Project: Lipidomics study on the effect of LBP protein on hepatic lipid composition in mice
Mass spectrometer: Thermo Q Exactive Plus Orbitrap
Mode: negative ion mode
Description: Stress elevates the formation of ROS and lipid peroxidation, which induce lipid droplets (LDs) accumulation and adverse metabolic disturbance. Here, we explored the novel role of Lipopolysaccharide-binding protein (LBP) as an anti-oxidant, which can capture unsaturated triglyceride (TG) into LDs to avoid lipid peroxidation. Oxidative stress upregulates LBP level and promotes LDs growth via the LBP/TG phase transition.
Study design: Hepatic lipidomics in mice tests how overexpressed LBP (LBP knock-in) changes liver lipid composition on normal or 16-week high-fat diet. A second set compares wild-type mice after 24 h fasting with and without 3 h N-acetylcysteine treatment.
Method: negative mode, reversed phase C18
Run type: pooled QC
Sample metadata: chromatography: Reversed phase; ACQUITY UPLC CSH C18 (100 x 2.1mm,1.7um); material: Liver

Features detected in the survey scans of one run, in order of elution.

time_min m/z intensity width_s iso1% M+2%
3.30 975.642 2.4e5 10 67 -
3.30 454.285 2.3e5 10 - -
3.30 650.366 1.9e5 9 - -
3.30 589.335 1.7e5 10 - -
3.30 505.335 1.6e5 14 - -
3.30 483.273 1.5e5 10 - -
3.30 350.270 1.5e5 12 - -
3.30 858.477 1.5e5 10 - -
3.30 360.881 1.4e5 12 - -
3.30 608.319 1.4e5 22 - -
3.30 520.266 1.3e5 10 - -
3.30 613.334 1.3e5 24 - -
3.30 226.966 1.3e5 13 - -
3.30 400.253 1.3e5 8 - -
3.30 455.113 1.3e5 18 - -
3.30 512.269 1.2e5 21 - -
3.30 531.276 1.2e5 13 - -
3.30 711.452 1.2e5 13 - -
3.30 645.401 1.1e5 13 - -
3.30 344.865 1.1e5 9 - -
3.30 471.254 1.1e5 9 - -
3.30 229.144 1.0e5 24 - -
3.30 503.321 9.1e4 9 - -
3.30 421.226 9.0e4 22 - -
3.30 416.124 8.7e4 20 - -
3.30 540.354 8.3e4 13 - -
3.30 886.509 8.2e4 16 - -
3.30 842.482 7.5e4 12 - -
3.32 384.312 7.7e5 9 30 -
3.32 408.161 5.4e5 18 32 -
3.32 532.302 5.0e5 12 27 -
3.32 248.961 2.3e5 31 - -
3.32 422.161 2.0e5 21 - -
3.32 544.268 1.9e5 12 - -
3.32 810.493 1.8e5 21 56 -
3.32 689.518 1.7e5 10 49 -
3.32 418.333 1.6e5 10 - -
3.32 714.417 1.5e5 17 - -
3.32 752.451 1.5e5 10 - -
3.32 827.492 1.4e5 14 66 -
3.32 480.182 1.4e5 21 - -
3.32 293.212 1.3e5 20 - -
3.32 353.200 1.2e5 17 - -
3.32 396.891 1.2e5 22 - -
3.32 491.190 1.2e5 14 - -
3.32 341.270 1.1e5 37 - -
3.32 368.279 1.0e5 9 - -
3.32 265.139 9.6e4 13 - -
3.32 378.151 9.1e4 18 - -
3.32 387.114 8.8e4 20 - -
3.32 872.530 8.5e4 9 - -
3.32 693.622 8.1e4 16 - -
3.32 509.288 7.8e4 12 - -
3.32 852.504 7.6e4 18 - -
3.32 637.354 7.6e4 12 - -
3.32 655.475 7.5e4 12 - -
3.32 717.549 7.4e4 16 - -
3.34 368.263 7.4e5 13 - -
3.34 378.919 4.0e5 32 - -
3.34 242.943 3.6e5 37 - -
3.34 473.306 3.1e5 20 33 -
3.34 465.283 2.5e5 10 - -
3.34 436.320 2.5e5 8 - -
3.34 865.711 2.3e5 8 41 -
3.34 377.273 2.2e5 16 - -
3.34 440.889 2.0e5 18 - -
3.34 534.154 1.9e5 18 - -
3.34 624.388 1.6e5 9 - -
3.34 663.503 1.5e5 12 - -
3.34 862.508 1.4e5 20 71 -
3.34 630.480 1.3e5 7 - -
3.34 600.290 1.3e5 12 - -
3.34 660.426 1.2e5 10 - -
3.34 812.507 1.2e5 28 - -
3.34 379.187 1.2e5 17 - -
3.34 452.923 1.2e5 33 - -
3.34 524.299 1.2e5 24 - -
3.34 283.191 1.1e5 54 - -
3.34 218.103 1.0e5 20 - -
3.34 485.311 9.0e4 16 - -
3.34 402.885 8.6e4 12 - -
3.34 288.936 8.4e4 16 - -
3.37 631.476 5.4e5 10 43 -
3.37 266.151 3.9e5 18 - -
3.37 369.266 3.1e5 12 - -
3.37 304.914 2.5e5 32 - -
3.37 316.948 2.4e5 28 - -
3.37 447.146 2.3e5 22 - -
3.37 464.172 2.3e5 12 - -
3.37 776.514 2.2e5 12 75 -
3.37 339.254 2.2e5 17 - -
3.37 446.906 2.1e5 36 - -
3.37 514.893 2.1e5 18 - -
3.37 372.255 1.9e5 10 - -
3.37 378.168 1.9e5 18 - -
3.37 422.289 1.8e5 10 - -
3.37 640.402 1.6e5 14 - -
3.37 267.144 1.2e5 17 - -
3.37 452.317 1.2e5 11 - -
3.37 456.114 1.1e5 18 - -
3.37 279.039 9.7e4 26 - -
3.37 461.201 9.3e4 8 - -
3.37 830.520 7.8e4 16 - -
3.37 337.205 7.8e4 10 - -
3.37 441.209 7.6e4 10 - -
3.37 277.144 7.3e4 8 - -
3.39 398.132 1.3e6 17 30 33
3.39 457.113 2.1e5 20 - -
3.39 394.891 1.6e5 25 - -
3.39 347.220 1.3e5 12 - -
3.39 338.197 1.0e5 18 - -
3.39 211.097 9.0e4 14 - -
3.39 470.160 8.9e4 10 - -
3.39 850.561 7.4e4 15 - -
3.41 442.333 1.5e5 9 - -
3.41 508.876 1.3e5 24 - -
3.41 372.901 1.3e5 22 - -
3.41 530.867 8.9e4 16 - -
3.41 802.489 8.8e4 12 - -
3.41 663.539 8.6e4 5 - -
3.43 466.331 7.1e5 9 33 -
3.43 470.289 6.6e5 9 32 -
3.43 490.330 3.6e5 9 - -
3.43 422.270 2.1e5 11 41 -
3.43 400.289 1.6e5 8 - -
3.43 734.502 1.4e5 11 - -
3.43 384.935 1.3e5 33 - -
3.43 371.241 1.3e5 16 - -
3.43 395.221 1.2e5 26 - -
3.43 367.247 1.2e5 9 - -
3.43 637.524 1.0e5 5 - -
3.43 692.620 9.4e4 22 - -
3.43 630.300 8.1e4 12 - -
3.43 752.514 7.6e4 9 - -
3.46 340.285 1.0e6 9 26 -
3.46 562.313 3.0e5 16 - -
3.46 478.332 2.4e5 9 43 -
3.46 449.270 2.1e5 9 37 -
3.46 236.105 2.0e5 35 - -
3.46 414.127 1.9e5 22 - -
3.46 760.478 1.4e5 9 52 -
3.46 715.421 8.2e4 11 - -
3.46 667.399 8.2e4 11 - -
3.46 690.397 8.1e4 7 - -
3.48 515.352 9.7e5 9 26 -
3.48 277.123 3.5e5 16 12 -
3.48 448.304 1.3e5 8 - -
3.48 381.265 1.1e5 9 - -
3.48 620.376 9.3e4 8 - -
3.50 551.329 7.1e5 9 31 32
3.50 341.142 3.4e5 11 17 -
3.50 744.424 9.7e4 9 - -
3.50 483.333 9.4e4 11 - -
3.50 707.393 7.5e4 13 - -
3.52 708.407 1.0e6 9 53 -
3.52 692.412 4.2e5 9 45 -
3.52 397.236 3.6e5 11 25 -
3.52 659.505 1.4e5 8 47 -
3.52 722.462 1.3e5 15 59 -
3.52 667.442 1.0e5 22 - -
3.54 758.422 4.4e5 10 54 -
3.54 675.336 3.3e5 10 49 18
3.54 516.182 2.0e5 12 42 -
3.54 427.179 1.8e5 11 - -
3.54 448.147 1.4e5 11 33 -
3.57 474.171 4.3e5 11 34 -
3.57 784.438 1.6e5 8 62 -
3.57 573.359 1.5e5 10 - -
3.57 445.169 1.3e5 11 44 -
3.57 553.459 1.3e5 10 43 -
3.57 742.428 1.2e5 10 67 -
3.57 458.177 1.1e5 12 38 -
3.59 455.190 6.6e5 12 37 7
3.59 325.275 2.9e5 11 20 -
3.59 496.305 2.5e5 10 28 -
3.59 732.405 1.1e5 18 66 -
3.59 353.142 1.0e5 36 - -
3.61 577.345 7.4e5 12 48 40
3.61 541.368 6.9e5 11 33 -
3.61 734.423 4.7e5 11 58 19
3.61 355.264 4.5e5 11 27 -
3.61 718.427 1.7e5 8 48 -
3.61 760.436 1.3e5 12 62 -
3.61 491.320 1.2e5 30 32 -
3.61 500.187 7.9e4 12 - -
3.64 701.351 7.4e5 14 - -
3.64 604.364 2.9e5 11 34 -
3.64 685.409 2.4e5 14 - -
3.64 481.332 2.2e5 11 30 -
3.64 668.412 1.6e5 14 52 21
3.64 368.162 1.3e5 14 - -
3.66 398.270 6.3e5 11 29 -
3.66 492.182 1.2e5 14 33 -
3.66 694.428 1.2e5 10 60 -
3.66 434.176 1.2e5 18 40 -
3.66 646.391 8.0e4 14 - -
3.68 760.519 2.1e5 11 49 -
3.68 672.407 9.4e4 10 60 42
3.68 599.375 8.3e4 10 50 -
3.71 450.172 6.9e5 15 29 8
3.71 305.248 5.9e5 13 22 -
3.71 367.158 5.8e5 15 - -
3.71 684.407 4.7e5 14 - -
3.71 710.422 4.3e5 10 51 19
3.71 702.354 3.6e5 12 33 -
3.71 403.179 2.1e5 11 22 -
3.71 412.156 1.9e5 14 - -
3.71 421.169 1.5e5 13 - -
3.71 436.304 1.4e5 8 - -
3.71 655.362 1.1e5 12 42 -
3.71 686.410 9.0e4 12 - -
3.71 440.143 8.0e4 12 - -
3.73 427.158 3.5e5 39 36 -
3.73 447.312 1.5e5 13 28 -
3.77 663.250 1.1e5 13 40 -
3.77 499.365 7.5e4 14 - -
3.80 601.280 3.2e5 14 31 11
3.80 669.267 1.6e5 14 45 -
3.80 595.263 1.3e5 13 26 -
3.80 472.156 9.5e4 17 - -
3.82 533.292 1.4e6 14 33 5
3.82 931.618 1.0e5 8 49 -
3.82 731.237 8.8e4 13 36 -
3.82 737.254 7.8e4 12 51 -
3.85 550.283 3.2e5 14 38 7
3.85 953.598 1.4e5 8 51 -
3.85 523.263 1.4e5 13 - -
3.87 403.264 6.4e5 11 26 -
3.87 354.301 3.7e5 11 27 -
3.87 448.156 1.5e5 18 35 -
3.87 859.537 1.2e5 15 51 -
3.89 727.367 1.8e5 8 43 -
3.89 503.127 9.6e4 28 - -
3.94 596.394 5.6e5 13 30 8
3.94 739.367 1.6e5 11 48 19
3.94 393.174 1.1e5 11 31 -
3.96 394.333 9.2e5 19 25 4
3.96 327.254 1.3e5 19 19 -
3.96 421.169 7.7e4 10 31 -
3.99 655.160 8.9e4 10 50 34
4.01 305.248 6.2e5 15 25 -
4.01 710.422 2.6e5 10 57 19
4.01 625.390 1.4e5 17 35 -
4.01 622.410 1.3e5 11 37 -
4.01 694.428 9.4e4 10 49 21
4.01 403.179 8.1e4 10 26 -
4.03 476.187 8.8e5 7 34 7
4.03 736.438 4.0e5 8 66 22
4.03 720.443 1.1e5 8 68 38
4.06 762.454 9.1e5 8 65 21
4.06 429.195 2.6e5 8 24 -
4.06 447.184 2.3e5 7 - -
4.06 460.192 1.6e5 10 34 -
4.06 466.158 1.1e5 7 34 -
4.06 509.144 8.1e4 7 - -
4.08 746.459 2.7e5 7 59 -
4.10 686.422 8.3e5 7 53 14
4.10 722.504 7.0e5 15 50 12
4.10 437.304 3.3e5 8 29 39
4.10 670.428 3.2e5 7 55 16
4.10 634.391 1.6e5 12 42 -
4.10 660.407 9.5e4 4 - -
4.10 618.397 7.5e4 11 - -
4.13 447.333 8.7e5 8 29 -
4.13 518.198 2.6e5 11 40 -
4.13 399.251 1.9e5 7 - -
4.13 475.310 1.4e5 8 - -
4.13 479.195 1.1e5 11 - -
4.13 513.232 1.1e5 10 - -
4.13 380.317 9.8e4 15 - -
4.13 663.537 8.8e4 6 - -
4.13 467.240 8.0e4 10 - -
4.15 374.132 1.3e6 14 23 32
4.15 299.259 6.4e5 22 18 -
4.15 353.270 5.8e5 11 26 -
4.15 371.153 4.2e5 14 20 -
4.15 452.923 2.9e5 31 - -
4.15 431.112 2.4e5 12 - -
4.15 608.397 2.3e5 11 40 -
4.15 362.941 1.8e5 26 - -
4.15 576.329 1.7e5 12 - -
4.15 667.444 1.6e5 19 - -
4.15 548.296 1.5e5 22 30 -
4.15 427.114 1.5e5 12 - -
4.15 763.552 1.5e5 14 - -
4.15 493.241 1.3e5 19 - -
4.15 390.127 1.2e5 12 - -
4.15 659.507 1.2e5 7 - -
4.15 522.193 1.2e5 8 - -
4.15 398.162 1.1e5 12 - -
4.15 435.115 1.1e5 11 - -
4.15 767.622 1.0e5 8 - -
4.15 748.520 9.9e4 8 52 -
4.15 828.502 8.6e4 28 - -
4.15 372.138 8.6e4 11 - -
4.15 613.336 8.5e4 20 - -
4.15 713.467 8.5e4 15 - -
4.15 601.389 8.2e4 10 - -
4.15 354.150 8.2e4 12 - -
4.17 293.176 1.2e6 48 - -
4.17 353.164 8.9e5 14 23 -
4.17 206.972 8.0e5 22 - -
4.17 384.161 4.9e5 11 28 -
4.17 514.893 4.4e5 31 - -
4.17 373.240 3.3e5 11 19 -
4.17 440.889 3.2e5 31 - -
4.17 1470.182 2.9e5 8 - -
4.17 256.955 2.9e5 15 - -
4.17 367.285 2.6e5 22 29 -
4.17 510.154 2.5e5 11 24 -
4.17 508.876 2.4e5 31 - -
4.17 477.304 1.8e5 7 - -
4.17 423.146 1.8e5 14 - -
4.17 506.354 1.7e5 10 - -
4.17 226.966 1.6e5 24 - -
4.17 430.114 1.5e5 14 - -
4.17 535.308 1.4e5 12 - -
4.17 530.867 1.4e5 31 - -
4.17 445.276 1.3e5 9 - -
4.17 294.953 1.3e5 22 - -
4.17 347.241 1.3e5 11 - -
4.17 482.292 1.2e5 11 - -
4.17 432.114 1.2e5 11 - -
4.17 1472.187 1.2e5 7 - -
4.17 393.894 1.1e5 27 - -
4.17 388.875 1.1e5 23 - -
4.17 793.711 9.9e4 9 - -
4.17 344.864 9.5e4 8 - -
4.17 372.244 9.1e4 8 - -
4.17 221.024 8.7e4 24 - -
4.17 608.319 8.1e4 26 - -
4.17 575.374 8.0e4 14 - -
4.17 417.118 7.7e4 11 - -
4.17 277.144 7.4e4 30 - -
4.19 362.875 1.3e6 23 - -
4.19 232.931 8.0e5 24 21 -
4.19 502.224 7.6e5 9 25 -
4.19 583.476 4.2e5 9 43 -
4.19 229.937 4.1e5 24 - -
4.19 456.219 3.3e5 11 - -
4.19 301.238 1.9e5 12 - -
4.19 592.402 1.7e5 9 42 -
4.19 360.881 1.4e5 21 - -
4.19 289.068 1.3e5 26 - -
4.19 355.184 1.1e5 11 - -
4.19 221.903 9.5e4 23 - -
4.19 692.620 9.1e4 26 - -
4.19 644.316 7.8e4 8 - -
4.19 570.211 7.8e4 19 - -
4.19 573.111 7.5e4 8 - -
4.19 420.348 7.5e4 11 - -
4.19 412.289 7.4e4 22 - -
4.19 210.949 7.4e4 22 - -
4.22 440.172 1.3e5 11 - -
4.22 242.176 1.1e5 24 - -
4.22 834.551 1.0e5 38 - -
4.22 429.112 8.8e4 11 - -
4.24 433.113 2.5e5 14 - -
4.24 357.157 2.4e5 14 36 -
4.24 789.567 1.1e5 12 - -
4.24 285.207 1.1e5 30 - -
4.24 501.325 1.0e5 12 - -
4.24 377.131 9.9e4 11 - -
4.24 392.870 8.5e4 19 - -
4.24 582.480 8.3e4 8 - -
4.26 294.179 2.4e5 45 - -
4.26 582.882 2.4e5 28 - -
4.26 236.105 2.1e5 45 - -
4.26 338.197 8.5e4 28 - -
4.26 463.309 7.9e4 9 - -
4.26 404.882 7.5e4 20 - -
4.28 620.412 1.0e6 5 45 12
4.28 243.062 4.6e5 27 - -
4.28 248.961 3.4e5 32 - -
4.28 609.491 2.7e5 5 - -
4.28 701.345 1.8e5 8 56 -
4.28 817.599 1.7e5 5 - -
4.28 547.308 1.7e5 11 - -
4.28 215.032 8.8e4 28 - -
4.28 311.202 8.7e4 34 - -
4.30 646.428 1.2e6 7 51 14
4.30 235.926 4.0e5 24 - -
4.30 410.177 3.8e5 7 27 -
4.30 316.948 3.8e5 32 - -
4.30 368.317 3.5e5 16 29 -
4.30 695.565 2.7e5 19 47 -
4.30 396.891 2.0e5 27 - -
4.30 472.177 1.7e5 7 - -
4.30 505.336 1.5e5 18 - -
4.30 493.205 1.5e5 15 - -
4.30 830.519 1.4e5 24 49 -
4.30 462.880 1.2e5 31 - -
4.30 373.257 1.1e5 8 - -
4.30 749.612 1.1e5 7 - -
4.30 650.868 9.2e4 28 - -
4.30 930.583 8.3e4 7 - -
4.30 929.577 8.2e4 20 - -
4.33 400.146 5.2e5 11 36 50
4.33 534.356 3.8e5 17 31 -
4.33 446.331 2.8e5 12 - -
